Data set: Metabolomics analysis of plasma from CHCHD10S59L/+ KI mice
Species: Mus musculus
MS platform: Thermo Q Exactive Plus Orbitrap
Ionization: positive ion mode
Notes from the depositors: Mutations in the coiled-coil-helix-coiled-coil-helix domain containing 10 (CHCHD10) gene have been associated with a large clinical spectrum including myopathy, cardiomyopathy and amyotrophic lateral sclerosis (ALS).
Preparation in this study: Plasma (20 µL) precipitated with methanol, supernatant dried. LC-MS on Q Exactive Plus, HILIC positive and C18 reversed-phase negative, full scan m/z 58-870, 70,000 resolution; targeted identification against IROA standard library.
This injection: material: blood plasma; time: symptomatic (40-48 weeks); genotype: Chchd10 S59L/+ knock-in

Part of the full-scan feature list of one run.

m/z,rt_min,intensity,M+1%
196.145,16.30,4.7e5,-
227.983,16.30,4.3e5,-
154.991,16.30,4.2e5,-
226.013,16.30,4.1e5,-
170.118,16.30,4.0e5,-
160.134,16.30,3.9e5,-
140.962,16.30,3.9e5,-
182.962,16.30,3.8e5,-
218.615,16.30,3.8e5,-
120.102,16.30,3.8e5,-
168.113,16.30,3.6e5,-
165.983,16.30,3.6e5,-
570.714,16.30,3.4e5,-
201.009,16.30,3.4e5,-
161.970,16.30,3.3e5,-
140.952,16.30,3.1e5,-
98.962,16.30,3.0e5,-
178.991,16.30,2.9e5,-
527.851,16.30,6.3e5,-
61.041,16.31,5.0e5,-
100.076,16.36,3.7e5,-
336.088,16.41,5.5e5,9
122.097,16.41,1.8e6,-
280.093,16.42,5.6e5,11
60.045,16.42,4.2e5,-
149.024,16.42,3.3e5,-
184.074,16.42,3.2e5,-
141.959,16.43,5.8e5,-
102.092,16.43,3.6e5,-
61.041,16.44,5.2e5,-
114.092,16.45,5.6e5,-
83.061,16.45,1.6e6,-
72.082,16.45,3.6e5,-
70.066,16.45,3.3e5,-
141.959,16.46,6.2e5,-
154.134,16.47,1.3e6,9
74.061,16.49,5.1e5,-
72.082,16.52,3.5e5,-
102.092,16.57,3.7e5,-
61.041,16.59,5.1e5,-
70.066,16.79,3.4e5,-
72.082,16.79,3.1e5,-
104.071,16.80,3.0e5,-
74.061,16.82,5.4e5,-
119.090,16.83,3.9e5,-
100.076,16.86,3.6e5,-
72.082,16.94,3.3e5,-
74.061,16.94,5.0e5,-
113.964,16.98,3.7e5,-
175.145,17.01,3.3e5,-
61.041,17.07,5.0e5,-
141.959,17.07,6.9e5,-
102.092,17.08,3.9e5,-
70.066,17.13,3.2e5,-
61.041,17.13,5.0e5,-
184.074,17.17,8.7e5,6
70.066,17.19,3.3e5,-
72.082,17.26,3.2e5,-
61.041,17.34,5.1e5,-
258.111,17.54,3.7e5,-
471.797,17.54,2.0e6,13
488.824,17.54,1.7e6,17
453.786,17.54,1.4e6,11
186.957,17.54,1.2e6,-
143.959,17.54,1.1e6,-
507.845,17.54,1.0e6,18
467.803,17.54,9.7e5,17
140.996,17.54,9.0e5,-
169.978,17.54,8.8e5,-
69.046,17.54,8.7e5,-
484.829,17.54,7.8e5,22
200.973,17.54,7.7e5,-
181.989,17.54,7.2e5,-
466.819,17.54,7.1e5,-
71.061,17.54,7.0e5,-
129.066,17.54,6.4e5,-
113.964,17.54,6.1e5,-
489.807,17.54,6.1e5,-
449.791,17.54,6.0e5,20
74.072,17.54,5.8e5,-
97.040,17.54,5.5e5,-
199.988,17.54,5.5e5,-
170.118,17.54,5.3e5,-
161.970,17.54,5.2e5,-
196.145,17.54,5.2e5,-
570.714,17.54,5.1e5,17
291.013,17.54,4.7e5,-
140.962,17.54,4.7e5,-
226.013,17.54,4.6e5,-
145.955,17.54,4.6e5,-
72.045,17.54,4.5e5,-
182.962,17.54,4.5e5,-
114.067,17.54,4.4e5,-
468.818,17.54,4.3e5,12
227.983,17.54,4.3e5,-
142.992,17.54,4.1e5,-
168.114,17.54,3.9e5,-
485.813,17.54,3.6e5,-
117.103,17.54,3.2e5,-
99.092,17.54,3.2e5,-
81.046,17.54,3.1e5,-
511.840,17.54,3.1e5,-
132.077,17.54,3.0e5,-
201.009,17.54,2.9e5,-
223.989,17.55,1.9e6,-
162.113,17.55,1.6e6,7
299.890,17.55,1.2e6,14
508.829,17.55,1.0e6,20
144.102,17.55,9.3e5,9
204.124,17.55,9.0e5,11
128.951,17.55,8.9e5,-
512.824,17.55,8.8e5,17
158.962,17.55,8.4e5,-
116.972,17.55,8.1e5,-
504.835,17.55,6.0e5,33
306.893,17.55,4.9e5,-
138.055,17.55,4.8e5,-
158.118,17.55,4.7e5,-
160.134,17.55,4.6e5,-
280.869,17.55,4.4e5,-
276.874,17.55,3.9e5,-
97.077,17.55,3.5e5,-
317.901,17.55,3.5e5,-
503.851,17.55,3.3e5,26
118.968,17.55,3.2e5,-
140.952,17.55,3.1e5,-
340.917,17.55,2.9e5,-
361.225,17.56,5.4e5,32
184.986,17.68,2.0e6,5
139.988,17.68,1.5e6,-
143.959,17.68,7.1e5,-
140.996,17.68,6.4e5,-
161.970,17.68,4.0e5,-
226.013,17.68,3.5e5,-
142.992,17.68,2.9e5,-
72.082,17.70,3.7e5,-
114.092,17.71,4.5e5,-
61.041,17.73,3.6e5,-
315.635,17.74,8.1e5,32
246.182,17.74,3.9e5,12
61.041,17.76,4.2e5,-
308.627,17.77,4.5e5,32
325.249,17.77,3.8e5,21
170.118,17.77,3.3e5,-
61.041,17.81,4.2e5,-
114.092,17.81,4.6e5,-
242.643,17.81,3.1e5,23
355.012,17.82,3.6e5,-
125.987,17.83,7.9e5,-
167.013,17.84,9.5e5,6
72.082,17.84,3.6e5,-
116.972,17.85,3.0e5,-
439.680,17.86,1.1e6,47
84.960,17.87,5.2e5,-
114.092,17.89,4.6e5,-
242.114,17.90,2.0e6,11
119.090,17.93,7.7e5,-
114.092,17.95,5.5e5,-
104.071,17.95,3.0e5,-
113.964,17.96,3.6e5,-
114.056,17.97,3.6e5,-
102.092,17.98,4.1e5,-
134.045,17.98,4.0e5,-
102.056,17.98,6.3e5,-
60.045,17.98,5.2e5,-
125.987,17.99,4.5e5,-
271.141,18.02,3.5e5,-
102.056,18.03,6.7e5,-
88.040,18.04,4.8e5,-
74.061,18.04,4.9e5,-
134.045,18.05,4.1e5,-
132.066,18.07,4.8e5,-
104.071,18.07,3.3e5,-
74.061,18.07,5.5e5,-
104.071,18.09,3.4e5,-
302.020,18.09,4.3e5,-
60.045,18.10,5.5e5,-
74.061,18.10,5.1e5,-
114.092,18.11,6.3e5,-
132.066,18.11,5.7e5,7
315.081,18.11,8.7e5,12
191.103,18.12,5.0e5,-
347.018,18.12,5.8e5,11
74.061,18.13,5.0e5,-
134.045,18.14,4.2e5,-
224.129,18.16,2.2e6,-
205.082,18.16,7.5e5,-
132.066,18.17,5.5e5,-
160.061,18.17,5.9e5,-
263.088,18.17,5.4e5,-
74.061,18.18,5.4e5,-
70.066,18.19,2.9e5,-
225.132,18.20,3.4e5,-
104.071,18.22,3.2e5,-
74.061,18.26,5.2e5,-
102.092,18.26,4.7e5,9
114.092,18.27,5.5e5,-
113.964,18.29,4.2e5,-
104.071,18.29,3.5e5,-
74.061,18.30,5.1e5,-
132.066,18.31,6.0e5,-
84.045,18.31,3.8e5,-
122.060,18.33,3.0e5,-
114.055,18.33,4.5e5,-
74.061,18.35,5.2e5,6
74.061,18.38,5.5e5,-
74.061,18.41,5.0e5,-
114.092,18.42,6.2e5,-
74.061,18.44,5.7e5,-
122.060,18.44,3.4e5,-
119.090,18.46,3.8e5,-
132.066,18.50,6.8e5,-
122.060,18.50,3.5e5,-
73.029,18.51,3.0e5,-
104.071,18.52,3.6e5,-
73.029,18.53,2.9e5,-
74.061,18.54,5.8e5,5
114.055,18.58,5.6e5,-
74.061,18.60,5.7e5,-
122.060,18.60,4.1e5,-
104.071,18.60,3.7e5,-
74.061,18.64,5.8e5,6
113.964,18.66,4.0e5,-
102.056,18.66,3.9e5,-
74.061,18.68,5.8e5,-
73.029,18.69,3.1e5,-
74.061,18.70,6.0e5,-
132.066,18.70,6.2e5,-
73.029,18.73,3.0e5,-
113.964,18.74,3.5e5,-
60.045,18.75,6.7e5,-
74.061,18.77,5.5e5,-
72.082,18.77,3.0e5,-
74.061,18.79,6.1e5,-
74.061,18.81,5.7e5,-
73.029,18.82,3.2e5,-
74.061,18.86,6.1e5,5
88.040,18.86,3.8e5,-
73.029,18.86,3.2e5,-
104.071,18.95,4.3e5,-
73.029,18.95,2.9e5,-
74.061,18.96,6.0e5,-
74.061,18.99,6.3e5,-
72.045,18.99,5.4e5,-
